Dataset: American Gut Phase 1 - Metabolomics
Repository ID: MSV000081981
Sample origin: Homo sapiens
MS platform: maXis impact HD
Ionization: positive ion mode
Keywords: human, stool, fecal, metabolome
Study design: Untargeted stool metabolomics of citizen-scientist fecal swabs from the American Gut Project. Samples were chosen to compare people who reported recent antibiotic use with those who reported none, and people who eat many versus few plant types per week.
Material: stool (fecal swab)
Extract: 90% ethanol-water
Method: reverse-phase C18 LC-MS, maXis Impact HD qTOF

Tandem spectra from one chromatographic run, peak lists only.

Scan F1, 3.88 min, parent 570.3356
89.0592 (100), 133.0849 (83), 177.1121 (64), 124.0787 (45), 221.1395 (39), 199.1222 (32), 144.0773 (30), 155.0986 (23), 188.1062 (22), 87.0423 (21), 232.1281 (20), 102.0659 (18), 117.0863 (17), 210.1172 (16), 481.2636 (16), 265.1354 (15), 309.1919 (15), 139.0489 (14), 265.1637 (14), 243.1497 (13), 276.1514 (13), 565.3218 (13)

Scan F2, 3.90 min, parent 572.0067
133.0855 (100), 89.0587 (99), 177.1110 (79), 124.0800 (46), 199.1243 (37), 254.1407 (29), 221.1380 (28), 232.1299 (28), 155.0974 (21), 243.1562 (18), 188.0996 (17), 523.2661 (16), 569.9836 (16), 90.0631 (16), 565.3154 (15), 102.0664 (14), 166.0925 (14), 270.8393 (13), 282.8412 (13), 87.0466 (12), 215.1216 (11), 222.7780 (10)

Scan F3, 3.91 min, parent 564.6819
133.0848 (100), 177.1128 (53), 89.0587 (49), 155.0995 (36), 221.1378 (26), 146.0938 (24), 124.0799 (21), 80.0532 (17), 102.0680 (12), 265.1645 (12), 562.6478 (12), 371.2285 (11), 117.0937 (10), 175.0966 (10), 166.0898 (9), 199.1243 (8), 212.1383 (7), 525.2831 (7), 145.0173 (6), 168.1120 (6), 527.2894 (6), 538.3143 (6)

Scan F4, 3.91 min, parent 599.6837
133.0849 (100), 177.1109 (72), 89.0581 (62), 144.0786 (57), 215.1280 (48), 594.0101 (48), 599.6774 (47), 594.3378 (31), 303.1744 (31), 254.1414 (30), 210.1133 (25), 188.0996 (22), 276.1539 (22), 166.0896 (21), 124.0804 (20), 373.2297 (20), 221.1344 (19), 155.0977 (18), 138.0349 (18), 260.1563 (17), 482.2720 (16), 146.0947 (14)

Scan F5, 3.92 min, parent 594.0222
89.0587 (100), 133.0849 (99), 177.1108 (56), 199.1237 (39), 102.0681 (26), 221.1358 (26), 124.0804 (23), 188.1043 (21), 144.0740 (17), 80.0536 (17), 166.0889 (16), 243.1505 (16), 276.1592 (16), 155.0964 (15), 232.1264 (15), 470.2620 (14), 87.0428 (14), 591.3292 (11), 547.3378 (10), 117.0909 (9), 168.1108 (9), 175.0984 (9)

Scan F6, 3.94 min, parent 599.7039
133.0849 (100), 177.1110 (82), 210.1139 (43), 89.0572 (35), 243.1503 (26), 221.1378 (26), 232.1315 (23), 199.1262 (22), 188.1027 (21), 124.0802 (20), 144.0741 (19), 80.0532 (18), 155.1011 (13), 353.2151 (10), 597.3689 (10), 195.0950 (10), 257.9576 (10), 332.1796 (10), 265.1662 (10), 396.6998 (9), 287.1560 (9), 303.1786 (9)

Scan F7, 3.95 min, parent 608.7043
133.0851 (100), 177.1125 (93), 89.0581 (55), 199.1255 (36), 243.1513 (33), 221.1410 (31), 155.0986 (29), 124.0802 (19), 80.0543 (16), 168.1024 (14), 102.0666 (14), 606.3310 (13), 87.0417 (12), 178.1147 (10), 265.1639 (9), 210.1117 (9), 175.0962 (8), 190.1216 (8), 606.6599 (7), 261.1330 (7), 180.0976 (7), 146.0782 (7)

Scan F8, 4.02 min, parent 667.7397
133.0852 (100), 89.0577 (57), 177.1104 (37), 199.1250 (37), 221.1377 (25), 166.0880 (19), 265.1615 (18), 243.1570 (17), 144.0785 (16), 80.0517 (13), 146.0955 (13), 175.0953 (11), 522.8033 (10), 87.0428 (10), 90.0620 (9), 322.2069 (9), 635.4064 (9), 230.1473 (9), 665.3393 (9), 103.0375 (9), 217.1078 (8), 397.2428 (8)

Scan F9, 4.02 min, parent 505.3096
503.2830 (100), 89.0581 (63), 155.1004 (41), 133.0875 (31), 124.0806 (27), 177.1137 (26), 221.1362 (18), 87.0431 (17), 168.1067 (16), 134.0882 (15), 276.1542 (12), 210.1174 (11), 505.3130 (10), 254.1489 (9), 80.0547 (9), 494.2699 (8), 342.1983 (8), 429.0161 (8), 345.1457 (8), 415.2653 (8), 153.1007 (7), 213.7904 (7)

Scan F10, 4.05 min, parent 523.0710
133.0860 (100), 89.0580 (88), 124.0794 (69), 102.0664 (50), 177.1100 (50), 222.1392 (33), 80.0531 (30), 521.2908 (29), 155.0962 (28), 221.1378 (25), 87.0454 (23), 134.0913 (21), 168.1063 (20), 166.0881 (19), 199.1239 (17), 327.1905 (17), 304.9323 (15), 146.0928 (14), 245.1236 (12), 90.0610 (11), 135.1002 (11), 520.3036 (11)

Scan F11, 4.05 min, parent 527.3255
89.0579 (100), 133.0846 (65), 177.1121 (45), 80.0545 (39), 124.0789 (31), 102.0665 (27), 166.0914 (27), 525.2664 (24), 146.0935 (23), 117.0877 (22), 199.1250 (16), 161.1184 (15), 236.0548 (13), 209.7592 (12), 144.0576 (11), 513.2808 (11), 230.1467 (10), 103.0430 (10), 157.0830 (10), 211.1507 (10), 131.0601 (9), 182.0569 (9)

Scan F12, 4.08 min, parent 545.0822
89.0585 (100), 133.0854 (70), 177.1128 (58), 199.1314 (42), 124.0788 (38), 102.0666 (34), 221.1389 (29), 155.0988 (25), 168.1070 (24), 146.0927 (23), 144.0783 (22), 243.1533 (18), 103.0366 (16), 117.0924 (13), 90.0598 (12), 131.0685 (12), 210.1205 (11), 190.1210 (11), 251.0817 (10), 543.3001 (10), 265.1626 (9), 111.0724 (8)

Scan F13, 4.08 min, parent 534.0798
133.0854 (100), 89.0582 (64), 199.1246 (42), 177.1101 (36), 124.0815 (29), 146.0950 (24), 221.1350 (21), 80.0535 (17), 267.1752 (17), 127.0509 (16), 471.0411 (16), 517.2284 (15), 144.0793 (15), 188.0977 (15), 103.0742 (14), 309.1865 (14), 151.0647 (13), 391.1610 (13), 517.7831 (12), 310.1958 (11), 113.0626 (11), 223.7689 (11)

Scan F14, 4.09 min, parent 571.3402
89.0585 (100), 133.0855 (90), 229.1426 (79), 102.0682 (57), 221.1412 (43), 177.1084 (39), 124.0817 (35), 166.0900 (32), 175.0941 (28), 87.0425 (25), 199.1279 (23), 210.1203 (21), 146.0925 (20), 155.0990 (20), 168.1075 (19), 314.8711 (17), 80.0522 (16), 126.0695 (15), 269.1283 (14), 219.1162 (14), 225.1181 (14), 249.7952 (13)

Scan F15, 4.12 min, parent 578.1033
89.0577 (100), 177.1134 (57), 133.0847 (53), 168.1062 (40), 146.0904 (33), 124.0786 (31), 199.1244 (31), 155.0989 (30), 87.0429 (28), 80.0547 (25), 90.0621 (17), 222.1398 (14), 221.1205 (14), 178.1169 (12), 235.8012 (11), 219.1230 (10), 265.1614 (10), 481.2701 (10), 535.9501 (10), 117.0903 (9), 196.1006 (9), 267.1555 (9)

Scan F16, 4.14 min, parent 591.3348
89.0579 (100), 591.3373 (77), 133.0837 (70), 177.1128 (60), 155.0986 (45), 199.1262 (35), 102.0687 (32), 299.1379 (27), 168.1057 (23), 146.0925 (21), 265.1641 (20), 221.1383 (19), 124.0812 (17), 80.0549 (16), 77.0569 (14), 485.3018 (14), 466.2256 (13), 224.1013 (12), 216.8800 (12), 528.6755 (11), 88.8823 (11), 371.2101 (11)

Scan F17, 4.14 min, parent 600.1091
133.0855 (100), 89.0581 (57), 177.1109 (49), 155.0985 (30), 124.0781 (26), 168.1045 (25), 199.1265 (21), 221.1383 (19), 146.0903 (18), 102.0659 (16), 222.1421 (13), 229.1390 (13), 232.1278 (13), 80.0544 (12), 87.0443 (11), 597.3362 (10), 134.0878 (9), 188.0777 (9), 243.1564 (9), 131.0681 (9), 166.0880 (8), 111.0781 (8)

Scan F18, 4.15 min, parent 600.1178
133.0845 (100), 177.1135 (61), 89.0585 (39), 124.0812 (32), 221.1401 (27), 146.0927 (27), 155.1013 (26), 87.0413 (25), 80.0546 (18), 199.1282 (17), 102.0664 (17), 168.1075 (16), 164.1031 (16), 239.1230 (12), 309.2027 (12), 134.0851 (10), 598.2658 (10), 397.2476 (9), 161.1219 (9), 477.2682 (9), 254.1388 (8), 115.0760 (8)

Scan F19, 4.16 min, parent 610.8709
133.0851 (100), 177.1123 (57), 221.1360 (57), 89.0599 (47), 276.1611 (35), 146.0937 (30), 609.3387 (29), 80.0539 (27), 102.0668 (23), 265.1703 (21), 168.1095 (21), 155.0985 (18), 124.0812 (15), 253.1542 (15), 83.0547 (15), 211.1206 (15), 180.1012 (14), 103.0373 (13), 309.2036 (13), 266.1417 (12), 140.9823 (12), 178.1172 (12)

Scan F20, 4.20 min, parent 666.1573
133.0838 (100), 177.1113 (84), 243.1496 (47), 89.0585 (37), 199.1233 (27), 124.0791 (25), 117.0896 (21), 146.0924 (20), 221.1393 (16), 664.4077 (14), 664.6193 (12), 117.0653 (12), 663.3544 (12), 294.8172 (11), 380.9037 (11), 111.0813 (11), 541.2930 (11), 427.1351 (10), 90.0319 (10), 160.0455 (10), 234.1354 (10), 325.7075 (10)

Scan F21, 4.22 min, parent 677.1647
133.0843 (100), 199.1290 (71), 89.0589 (70), 177.1109 (62), 221.1411 (52), 102.0682 (50), 674.4331 (39), 188.1030 (38), 155.0989 (35), 243.1518 (32), 87.0458 (27), 675.4308 (27), 219.1217 (25), 124.0812 (23), 117.0874 (19), 190.1204 (19), 262.1370 (18), 91.0697 (18), 175.1003 (18), 675.6392 (18), 254.1458 (17), 186.1157 (17)

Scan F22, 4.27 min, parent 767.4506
767.4416 (100), 765.4350 (18), 623.0569 (16), 675.0643 (13), 124.0830 (12), 133.0851 (11), 113.0909 (11), 765.5141 (11), 352.6850 (10), 213.1038 (10), 367.0541 (10), 382.1891 (10), 437.1556 (10), 713.8890 (10), 601.3322 (9), 764.9312 (9), 352.0368 (9), 595.3213 (9), 645.2911 (9), 177.1058 (8), 297.0300 (8), 764.4873 (8)

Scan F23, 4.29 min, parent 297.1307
297.1336 (100), 237.1131 (16), 295.1489 (12), 183.1397 (8), 95.0839 (8), 111.0440 (7), 159.0820 (6), 159.1157 (6), 168.0581 (6), 119.0834 (6), 253.1376 (5), 279.1999 (5), 217.0228 (5), 280.2016 (5), 280.9622 (5), 295.2328 (5), 255.0631 (4), 278.2194 (4), 167.9254 (4), 265.0287 (4), 237.0818 (4), 279.1588 (4)

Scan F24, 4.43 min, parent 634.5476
124.0803 (100), 89.0586 (96), 133.0846 (94), 177.1114 (72), 102.0672 (62), 190.1188 (46), 80.0541 (44), 168.1065 (41), 265.1627 (36), 199.1285 (35), 87.0423 (34), 221.1366 (33), 134.0878 (25), 146.0925 (23), 155.1000 (22), 309.1768 (22), 90.0615 (18), 166.0911 (16), 354.1779 (15), 139.1097 (14), 131.0676 (14), 397.2502 (13)

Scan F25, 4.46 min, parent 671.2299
133.0848 (100), 177.1088 (91), 89.0583 (67), 243.1533 (42), 87.0427 (41), 124.0797 (41), 146.0920 (28), 155.0996 (27), 168.1111 (26), 221.1395 (25), 166.0898 (23), 190.1209 (21), 102.0669 (17), 309.1949 (17), 188.0973 (14), 296.7151 (14), 669.2090 (13), 354.0852 (12), 348.7942 (11), 582.3198 (10), 237.1432 (10), 265.1684 (10)

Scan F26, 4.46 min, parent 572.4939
124.0799 (100), 89.0578 (94), 133.0827 (65), 177.1137 (63), 102.0675 (36), 155.0982 (27), 87.0447 (22), 146.0934 (17), 210.1196 (17), 168.1073 (15), 117.0896 (13), 257.8185 (13), 80.0530 (11), 142.0885 (10), 545.2384 (10), 131.0652 (10), 152.0558 (10), 256.1314 (10), 285.8492 (10), 507.7473 (9), 251.1207 (9), 536.4987 (9)

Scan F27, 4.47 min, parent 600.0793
133.0856 (100), 89.0590 (91), 124.0788 (66), 177.1111 (65), 102.0674 (61), 221.1379 (39), 146.0925 (33), 199.1265 (33), 87.0425 (28), 80.0535 (24), 166.0954 (22), 144.0744 (21), 168.1091 (16), 131.0721 (15), 254.1371 (14), 155.0973 (13), 99.9865 (13), 115.0743 (13), 134.0911 (12), 439.2619 (12), 598.2715 (12), 485.2722 (11)

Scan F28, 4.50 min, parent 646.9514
133.0845 (100), 80.0534 (67), 210.1149 (60), 89.0577 (54), 177.1089 (48), 124.0805 (46), 155.0982 (40), 144.0764 (36), 102.0662 (29), 243.1475 (26), 199.1214 (20), 221.1391 (20), 369.2114 (17), 87.0434 (17), 188.1040 (17), 168.1062 (16), 232.1308 (15), 405.0720 (15), 644.0114 (15), 538.3438 (15), 569.2171 (15), 623.8510 (14)

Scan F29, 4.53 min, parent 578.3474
133.0835 (100), 89.0591 (72), 80.0528 (51), 177.1105 (48), 124.0803 (46), 102.0682 (45), 146.0924 (40), 221.1342 (31), 199.1261 (26), 131.0677 (18), 125.0889 (15), 168.1054 (15), 117.0881 (14), 569.3149 (14), 155.0532 (13), 237.1350 (13), 245.1727 (12), 562.2997 (12), 578.3428 (12), 239.1136 (12), 349.1757 (12), 165.0848 (12)

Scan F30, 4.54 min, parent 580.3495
89.0574 (100), 146.0932 (69), 133.0850 (68), 177.1119 (43), 124.0795 (41), 102.0680 (20), 577.9886 (19), 222.1316 (16), 80.0564 (16), 168.1051 (13), 507.2919 (13), 243.1609 (12), 196.9831 (12), 569.9961 (12), 90.0603 (12), 115.0751 (10), 254.1340 (10), 147.0993 (10), 151.1443 (10), 345.8716 (10), 514.6729 (10), 160.0473 (10)

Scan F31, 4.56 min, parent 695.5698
133.0855 (100), 89.0578 (60), 177.1119 (52), 155.0977 (34), 87.0425 (34), 124.0810 (32), 221.1401 (25), 80.0532 (23), 171.1146 (21), 188.1003 (19), 321.2647 (15), 164.1062 (15), 178.1164 (15), 229.8191 (13), 215.1444 (13), 189.0445 (12), 102.0631 (11), 393.2061 (11), 143.0667 (10), 210.1145 (10), 234.1434 (10), 638.0525 (10)

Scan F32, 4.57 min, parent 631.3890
133.0855 (100), 89.0581 (82), 177.1111 (65), 124.0800 (39), 102.0668 (26), 146.0908 (23), 87.0423 (19), 243.1526 (16), 168.1070 (16), 155.0995 (15), 221.1353 (15), 80.0544 (14), 222.1440 (9), 144.0769 (9), 199.1258 (9), 175.1010 (8), 131.0672 (8), 190.1171 (8), 212.1318 (7), 259.1622 (7), 371.2302 (7), 178.1171 (7)

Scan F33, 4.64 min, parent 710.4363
133.0836 (100), 89.0589 (79), 177.1095 (74), 146.0930 (62), 124.0787 (57), 221.1352 (41), 168.1078 (30), 87.0399 (29), 155.0981 (21), 80.0533 (19), 265.1614 (17), 131.0700 (17), 215.1304 (16), 103.0346 (15), 190.1167 (15), 243.1482 (13), 468.7319 (12), 175.0978 (12), 220.1296 (12), 395.2130 (12), 134.0899 (12), 151.0768 (11)

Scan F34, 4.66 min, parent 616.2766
89.0582 (100), 133.0848 (91), 177.1109 (62), 124.0784 (46), 102.0664 (38), 146.0940 (33), 80.0534 (30), 87.0428 (20), 155.0978 (19), 168.1078 (18), 188.0998 (16), 221.1386 (14), 199.1280 (13), 190.1180 (12), 117.0904 (11), 166.0904 (8), 455.9827 (8), 228.9094 (8), 178.1165 (7), 265.1662 (6), 243.1320 (6), 243.9479 (5)

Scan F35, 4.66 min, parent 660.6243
133.0849 (100), 89.0583 (96), 124.0798 (68), 102.0666 (57), 177.1106 (53), 221.1393 (32), 155.1002 (27), 80.0538 (24), 190.1208 (22), 146.0908 (20), 87.0419 (19), 199.1322 (15), 210.1138 (12), 188.1051 (12), 168.1073 (12), 265.1672 (11), 144.0777 (11), 254.1452 (10), 120.0766 (10), 212.1189 (9), 161.1133 (8), 166.0873 (8)

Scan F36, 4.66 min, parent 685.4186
89.0584 (100), 177.1114 (93), 133.0850 (91), 124.0809 (89), 155.0994 (39), 80.0534 (33), 102.0662 (32), 199.1249 (26), 87.0423 (24), 190.1209 (24), 265.1628 (24), 168.1080 (23), 221.1367 (20), 146.0933 (20), 243.1516 (20), 117.0879 (13), 144.0756 (12), 159.1037 (12), 682.2357 (12), 309.1895 (11), 175.0952 (11), 212.1330 (10)

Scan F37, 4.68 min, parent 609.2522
89.0577 (100), 133.0849 (92), 177.1107 (59), 102.0660 (46), 155.0976 (41), 124.0793 (38), 146.0922 (31), 87.0424 (28), 609.2521 (26), 168.1069 (17), 166.0910 (15), 188.1041 (15), 190.1190 (15), 80.0541 (14), 238.8796 (14), 251.0716 (11), 221.1334 (11), 328.1030 (11), 255.9081 (9), 199.1226 (9), 550.2350 (9), 176.1039 (9)

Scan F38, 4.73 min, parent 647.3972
89.0586 (100), 133.0852 (80), 124.0805 (52), 177.1115 (50), 102.0666 (30), 146.0927 (28), 80.0542 (26), 168.1069 (24), 155.0979 (21), 87.0427 (20), 221.1366 (19), 190.1187 (19), 199.1250 (17), 265.1621 (11), 90.0625 (9), 117.0883 (8), 243.1480 (8), 144.0773 (7), 159.1029 (6), 166.0887 (6), 131.0684 (6), 193.1106 (5)

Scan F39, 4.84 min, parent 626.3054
133.0849 (100), 89.0585 (98), 124.0799 (64), 177.1113 (62), 102.0667 (50), 146.0934 (42), 80.0536 (31), 221.1379 (27), 623.0341 (22), 168.1066 (22), 155.0984 (19), 87.0431 (17), 199.1234 (17), 190.1195 (12), 117.0896 (12), 243.1518 (9), 265.1617 (9), 175.0949 (9), 131.0689 (8), 212.1324 (8), 134.0889 (7), 624.0318 (6)

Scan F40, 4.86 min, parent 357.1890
357.1874 (100), 355.2408 (35), 177.1294 (11), 338.2996 (9), 319.2317 (9), 124.9907 (9), 252.8950 (9), 223.1447 (9), 326.1206 (8), 322.1894 (7), 187.0574 (7), 297.1466 (7), 335.1617 (6), 223.1148 (6), 355.1367 (5), 299.1965 (5)

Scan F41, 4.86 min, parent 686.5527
133.0847 (100), 89.0584 (81), 177.1111 (56), 124.0797 (40), 146.0925 (38), 102.0664 (33), 155.0988 (24), 221.1387 (24), 168.1068 (23), 87.0432 (23), 80.0533 (22), 199.1255 (16), 190.1195 (12), 117.0893 (11), 265.1609 (10), 243.1508 (9), 131.0699 (7), 134.0891 (6), 90.0617 (6), 188.1030 (6), 175.0939 (5), 113.0588 (5)

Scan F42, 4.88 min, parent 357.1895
357.1871 (100), 355.2533 (16), 202.1014 (8), 179.1410 (7), 239.1719 (6), 244.1413 (6), 125.0300 (6), 293.0181 (6), 97.0997 (5), 173.1087 (5), 209.1288 (5), 151.0749 (5), 354.8262 (5), 169.0689 (4), 355.1864 (4), 265.2468 (4), 341.2511 (4), 335.1524 (3), 175.1452 (3), 301.1167 (3)

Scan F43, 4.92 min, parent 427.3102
171.1372 (100), 172.1416 (14), 409.2810 (11), 410.2909 (5), 89.0589 (3), 133.0835 (3), 425.1974 (2)

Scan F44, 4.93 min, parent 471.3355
171.1372 (100), 453.3064 (16), 172.1408 (11), 454.3102 (7), 133.0859 (4), 471.3342 (3), 89.0594 (2), 173.1450 (2)

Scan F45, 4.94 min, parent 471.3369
171.1372 (100), 172.1404 (12), 453.3065 (11), 133.0845 (6), 471.3361 (4), 454.3152 (4), 89.0593 (2)

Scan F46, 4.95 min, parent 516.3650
171.1372 (100), 514.3591 (22), 497.3302 (17), 172.1408 (13), 133.0843 (6), 498.3365 (4), 89.0586 (4), 177.1111 (2)

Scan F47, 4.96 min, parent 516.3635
171.1372 (100), 514.3596 (22), 497.3312 (17), 172.1409 (11), 89.0590 (4), 498.3383 (4), 133.0851 (3)

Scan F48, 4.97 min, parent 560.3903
171.1371 (100), 558.3846 (33), 541.3578 (16), 172.1400 (9), 133.0854 (6), 89.0587 (5), 542.3638 (4), 177.1120 (2)

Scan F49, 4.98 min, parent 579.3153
579.3218 (100), 577.3183 (14), 221.1362 (13), 483.2966 (11), 102.0662 (8), 133.0886 (8), 146.0897 (8), 409.1797 (7), 293.0524 (6), 521.0312 (6), 391.2054 (6), 337.2112 (6), 530.4164 (5), 345.1697 (5), 557.6734 (5), 577.4044 (5), 349.2277 (5), 481.2431 (5), 95.0833 (5), 131.0802 (5), 411.2191 (5), 511.3301 (5)

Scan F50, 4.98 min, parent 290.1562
290.1548 (100), 171.1368 (41), 251.0793 (32), 161.0623 (20), 242.2435 (19), 174.0720 (17), 189.0445 (17), 196.0940 (13), 180.0941 (11), 247.0423 (11), 227.1930 (10), 271.1516 (10), 148.0584 (9), 152.0564 (9), 163.0292 (8), 233.0595 (8), 185.0741 (8), 151.0916 (8), 234.0249 (8), 224.1168 (7), 277.0859 (7), 183.0726 (6)

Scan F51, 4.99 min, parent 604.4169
171.1370 (100), 602.4094 (45), 585.3837 (12), 172.1419 (10), 133.0853 (6), 89.0585 (6), 586.3906 (4), 177.1123 (3), 463.2503 (3), 604.4167 (3), 303.2205 (2)

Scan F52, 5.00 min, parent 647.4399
171.1369 (100), 647.4416 (19), 629.4105 (10), 172.1407 (7), 133.0844 (7), 89.0584 (6), 177.1110 (5), 630.4200 (2)

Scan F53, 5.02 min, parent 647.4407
171.1374 (100), 647.4386 (19), 629.4117 (11), 172.1410 (10), 89.0592 (8), 133.0869 (7), 630.4102 (4), 177.1098 (4), 303.2223 (3), 507.2675 (3), 645.4140 (2)

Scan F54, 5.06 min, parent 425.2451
171.1366 (100), 425.2427 (95), 423.2043 (20), 423.2805 (18), 363.1929 (17), 303.1575 (14), 355.1272 (12), 133.0847 (12), 402.0287 (9), 102.0678 (9), 402.1751 (9), 222.1596 (9), 251.1587 (9), 175.0394 (8), 207.1326 (8), 173.0419 (8), 422.2233 (8), 173.1438 (8), 179.0494 (8), 203.1235 (8), 414.7427 (8), 163.0318 (7)

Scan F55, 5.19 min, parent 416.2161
119.0843 (100), 135.0797 (22), 120.0895 (13), 133.0615 (6), 281.1459 (4), 373.1345 (4), 107.0818 (4), 282.1418 (4), 355.1248 (3), 215.1835 (3), 129.0537 (3), 409.1580 (3), 147.0625 (3), 221.1456 (2), 391.1442 (2), 136.0795 (2)

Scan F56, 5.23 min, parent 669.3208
357.1453 (100), 89.0588 (13), 155.1034 (11), 177.1132 (10), 133.0838 (10), 146.0943 (8), 489.3439 (7), 168.1030 (7), 124.0746 (7), 669.3192 (6), 159.1000 (6), 131.0699 (6), 173.1356 (6), 299.1441 (5), 367.1884 (5), 102.0657 (5), 80.0549 (5), 613.1668 (5), 281.1118 (5), 568.2900 (4), 602.5737 (4), 343.1405 (4)

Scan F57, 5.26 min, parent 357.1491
357.1482 (100), 119.0850 (17), 315.1791 (15), 355.2448 (14), 249.1572 (11), 121.0982 (10), 331.1928 (9), 306.2627 (8), 332.2181 (7), 260.8818 (7), 333.1916 (7), 107.0816 (7), 282.2130 (7), 193.1568 (6), 314.1786 (6), 181.0803 (6), 163.0428 (6), 225.0923 (5), 303.3607 (5), 341.1926 (5), 319.2278 (5), 332.1559 (5)

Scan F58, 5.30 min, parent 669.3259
357.1444 (100), 89.0585 (20), 358.1529 (13), 666.4156 (8), 131.0696 (8), 133.0833 (8), 87.0465 (7), 80.0562 (6), 177.1139 (6), 146.0989 (6), 667.4142 (5), 157.1027 (5), 359.1460 (5), 398.1847 (5), 556.5922 (5), 236.1631 (4), 437.2323 (4), 443.2410 (4), 336.1718 (4), 239.1851 (4), 337.9126 (4), 199.1498 (4)

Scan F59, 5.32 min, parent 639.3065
199.1477 (100), 579.2802 (92), 102.0682 (64), 581.2532 (64), 89.0608 (48), 521.2875 (41), 313.1808 (40), 117.0716 (39), 133.0856 (39), 157.0947 (39), 143.0799 (38), 521.2352 (38), 637.2996 (38), 124.0752 (37), 284.1763 (37), 473.8741 (37), 221.1405 (36), 257.8424 (36), 327.2023 (36), 218.0948 (33), 345.1913 (31), 524.7375 (30)

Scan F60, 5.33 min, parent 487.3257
487.3234 (100), 408.1474 (20), 383.1555 (19), 485.2978 (19), 401.1684 (14), 133.1001 (12), 111.0843 (11), 427.0929 (11), 439.4423 (11), 215.1783 (10), 403.1226 (10), 367.0926 (10), 199.1485 (10), 258.9901 (10), 419.1775 (10), 91.0535 (9), 145.1041 (9), 147.1189 (9), 444.1569 (9), 159.1205 (8), 257.9717 (8), 377.1797 (8)
